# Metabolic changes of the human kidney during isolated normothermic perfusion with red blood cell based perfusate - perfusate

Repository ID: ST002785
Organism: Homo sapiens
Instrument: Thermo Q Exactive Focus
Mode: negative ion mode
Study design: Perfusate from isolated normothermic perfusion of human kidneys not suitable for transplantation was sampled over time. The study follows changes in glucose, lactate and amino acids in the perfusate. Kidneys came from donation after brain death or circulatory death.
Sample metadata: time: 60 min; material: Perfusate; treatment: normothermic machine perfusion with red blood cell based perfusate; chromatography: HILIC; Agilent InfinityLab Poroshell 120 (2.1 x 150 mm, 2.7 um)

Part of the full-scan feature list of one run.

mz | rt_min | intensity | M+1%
221.067 | 13.07 | 3.7e4 | -
486.021 | 13.07 | 3.3e4 | -
175.021 | 13.07 | 1.8e5 | -
202.036 | 13.07 | 4.2e4 | -
196.865 | 13.07 | 4.1e4 | -
209.030 | 13.07 | 3.9e4 | -
76.970 | 13.08 | 5.4e4 | -
138.936 | 13.08 | 3.3e4 | -
169.086 | 13.08 | 3.1e4 | -
179.056 | 13.08 | 3.0e4 | -
199.957 | 13.08 | 2.9e4 | -
111.009 | 13.09 | 9.1e4 | -
174.907 | 13.09 | 5.9e4 | -
90.028 | 13.09 | 5.6e4 | -
141.063 | 13.10 | 1.2e5 | -
175.005 | 13.10 | 5.4e4 | -
207.014 | 13.11 | 4.8e4 | -
210.088 | 13.11 | 3.1e4 | -
140.971 | 13.11 | 1.1e5 | -
125.900 | 13.11 | 4.7e4 | -
192.912 | 13.11 | 3.7e4 | -
158.970 | 13.12 | 4.4e4 | -
113.024 | 13.12 | 3.0e4 | -
76.979 | 13.14 | 4.0e4 | -
307.876 | 13.14 | 3.2e4 | -
174.899 | 13.16 | 7.3e4 | -
224.096 | 13.16 | 5.8e4 | -
140.974 | 13.16 | 5.2e4 | -
173.281 | 13.16 | 3.1e4 | -
178.963 | 13.16 | 3.0e4 | -
194.410 | 13.17 | 6.8e4 | -
272.933 | 13.17 | 1.3e5 | -
308.900 | 13.17 | 3.1e4 | -
123.022 | 13.18 | 1.3e5 | -
162.894 | 13.18 | 3.0e4 | -
125.900 | 13.19 | 4.2e4 | -
746.808 | 13.20 | 3.7e4 | -
306.875 | 13.20 | 2.9e4 | -
76.970 | 13.21 | 5.0e4 | -
78.959 | 13.21 | 2.5e5 | -
123.989 | 13.21 | 4.2e4 | -
156.895 | 13.21 | 3.7e4 | -
351.924 | 13.23 | 1.9e5 | -
201.123 | 13.24 | 3.1e4 | -
276.886 | 13.24 | 3.0e4 | -
173.743 | 13.24 | 3.0e4 | -
125.900 | 13.25 | 4.3e4 | -
145.077 | 13.25 | 3.2e4 | -
159.078 | 13.25 | 3.0e4 | -
134.973 | 13.28 | 9.2e4 | -
174.900 | 13.28 | 6.6e4 | -
175.006 | 13.28 | 6.5e4 | -
174.907 | 13.28 | 5.2e4 | -
119.000 | 13.29 | 4.7e4 | -
156.893 | 13.29 | 4.3e4 | -
98.972 | 13.29 | 3.6e4 | -
406.840 | 13.29 | 2.9e4 | -
221.066 | 13.29 | 2.9e4 | -
548.866 | 13.30 | 2.1e5 | -
467.047 | 13.30 | 6.2e4 | -
318.361 | 13.31 | 3.8e4 | -
151.061 | 13.31 | 3.2e4 | -
200.953 | 13.32 | 1.1e5 | -
175.019 | 13.33 | 2.7e5 | -
352.924 | 13.33 | 1.8e5 | -
141.062 | 13.33 | 6.6e4 | -
185.155 | 13.33 | 3.1e4 | -
76.970 | 13.34 | 5.2e4 | -
174.899 | 13.36 | 7.1e4 | -
119.070 | 13.36 | 5.1e4 | -
76.970 | 13.37 | 5.2e4 | -
174.893 | 13.38 | 2.1e5 | -
125.900 | 13.38 | 4.2e4 | -
196.915 | 13.39 | 5.3e4 | -
174.896 | 13.39 | 2.6e5 | -
133.014 | 13.40 | 8.5e4 | -
88.988 | 13.41 | 2.3e5 | -
125.900 | 13.41 | 3.8e4 | -
174.893 | 13.42 | 2.6e5 | -
78.958 | 13.43 | 2.6e5 | -
154.966 | 13.43 | 3.2e4 | -
201.026 | 13.44 | 6.4e4 | -
174.907 | 13.44 | 5.7e4 | -
125.900 | 13.46 | 3.7e4 | -
174.895 | 13.46 | 2.6e5 | -
175.015 | 13.46 | 7.7e4 | -
156.893 | 13.46 | 3.7e4 | -
306.875 | 13.46 | 3.3e4 | -
85.029 | 13.47 | 5.5e4 | -
140.972 | 13.47 | 5.0e4 | -
141.063 | 13.48 | 4.9e4 | -
173.282 | 13.49 | 2.9e4 | -
140.986 | 13.50 | 5.5e4 | -
125.900 | 13.50 | 5.4e4 | -
463.045 | 13.51 | 1.4e5 | -
332.909 | 13.51 | 1.1e5 | -
175.014 | 13.51 | 4.2e4 | -
88.988 | 13.51 | 2.2e5 | -
140.973 | 13.51 | 4.3e4 | -
175.020 | 13.53 | 2.3e5 | -
136.991 | 13.53 | 5.5e4 | -
125.900 | 13.55 | 3.9e4 | -
76.970 | 13.56 | 5.6e4 | -
201.123 | 13.56 | 3.1e4 | -
96.986 | 13.59 | 3.3e4 | -
174.899 | 13.60 | 5.9e4 | -
191.056 | 13.61 | 2.9e4 | -
445.034 | 13.61 | 3.8e4 | -
174.907 | 13.62 | 4.9e4 | -
94.990 | 13.62 | 8.5e4 | -
76.970 | 13.62 | 5.0e4 | -
76.979 | 13.63 | 3.2e4 | -
159.078 | 13.64 | 3.3e4 | -
78.958 | 13.65 | 2.5e5 | -
156.895 | 13.65 | 3.3e4 | -
174.899 | 13.68 | 5.5e4 | -
103.004 | 13.70 | 6.7e4 | -
96.977 | 13.72 | 6.8e4 | -
76.979 | 13.73 | 2.9e4 | -
174.893 | 13.73 | 2.3e5 | -
444.032 | 13.73 | 2.3e5 | -
78.958 | 13.74 | 2.5e5 | -
118.999 | 13.74 | 4.6e4 | -
125.900 | 13.75 | 4.6e4 | -
174.900 | 13.75 | 6.4e4 | -
76.979 | 13.75 | 3.0e4 | -
144.975 | 13.79 | 1.2e5 | -
191.056 | 13.80 | 2.9e4 | -
96.977 | 13.82 | 8.2e4 | -
125.900 | 13.82 | 4.1e4 | -
118.999 | 13.85 | 3.7e4 | -
272.924 | 13.86 | 1.2e5 | -
125.900 | 13.86 | 4.8e4 | -
256.947 | 13.87 | 4.1e4 | -
201.413 | 13.87 | 3.3e4 | -
199.957 | 13.89 | 3.1e4 | -
88.988 | 13.89 | 2.0e5 | -
76.970 | 13.90 | 4.6e4 | -
119.070 | 13.91 | 4.6e4 | -
174.893 | 13.93 | 2.0e5 | -
125.900 | 13.96 | 4.0e4 | -
84.009 | 13.97 | 5.4e4 | -
74.033 | 13.98 | 4.0e4 | -
83.033 | 14.00 | 3.6e4 | -
199.957 | 14.01 | 2.9e4 | -
113.024 | 14.02 | 3.4e4 | -
156.895 | 14.02 | 3.1e4 | -
174.893 | 14.03 | 2.2e5 | -
96.977 | 14.03 | 6.9e4 | -
76.970 | 14.03 | 6.1e4 | -
125.900 | 14.03 | 5.0e4 | -
175.020 | 14.06 | 1.9e5 | -
125.900 | 14.06 | 3.8e4 | -
96.960 | 14.06 | 2.9e4 | -
85.029 | 14.07 | 5.2e4 | -
151.061 | 14.07 | 3.2e4 | -
76.970 | 14.08 | 4.5e4 | -
141.062 | 14.08 | 4.0e4 | -
78.958 | 14.14 | 2.1e5 | -
76.970 | 14.14 | 5.4e4 | -
118.999 | 14.16 | 4.4e4 | -
174.908 | 14.19 | 3.8e4 | -
174.899 | 14.20 | 5.4e4 | -
140.972 | 14.20 | 3.0e4 | -
175.020 | 14.22 | 2.2e5 | -
119.001 | 14.24 | 5.3e4 | -
87.045 | 14.25 | 4.3e4 | -
125.900 | 14.26 | 3.7e4 | -
147.947 | 14.26 | 3.2e4 | -
78.958 | 14.27 | 2.1e5 | -
174.896 | 14.28 | 2.1e5 | -
78.959 | 14.29 | 1.3e5 | -
76.970 | 14.29 | 6.1e4 | -
78.958 | 14.30 | 2.1e5 | -
141.062 | 14.30 | 3.3e4 | -
175.006 | 14.32 | 4.9e4 | -
174.907 | 14.32 | 4.3e4 | -
78.958 | 14.32 | 2.1e5 | -
119.070 | 14.34 | 5.2e4 | -
125.900 | 14.34 | 3.9e4 | -
105.019 | 14.35 | 1.0e5 | -
118.999 | 14.35 | 4.2e4 | -
78.958 | 14.36 | 2.1e5 | -
175.019 | 14.37 | 2.2e5 | -
174.899 | 14.37 | 6.2e4 | -
148.973 | 14.37 | 3.0e4 | -
174.893 | 14.37 | 2.1e5 | -
125.900 | 14.39 | 3.9e4 | -
175.020 | 14.40 | 1.9e5 | -
174.895 | 14.44 | 2.0e5 | -
140.986 | 14.44 | 6.4e4 | -
85.029 | 14.44 | 5.5e4 | -
174.908 | 14.45 | 3.1e4 | -
174.893 | 14.47 | 1.9e5 | -
118.999 | 14.47 | 4.4e4 | -
125.900 | 14.48 | 3.8e4 | -
174.900 | 14.49 | 6.4e4 | -
78.958 | 14.50 | 2.1e5 | -
151.040 | 14.51 | 3.3e4 | -
125.900 | 14.51 | 4.2e4 | -
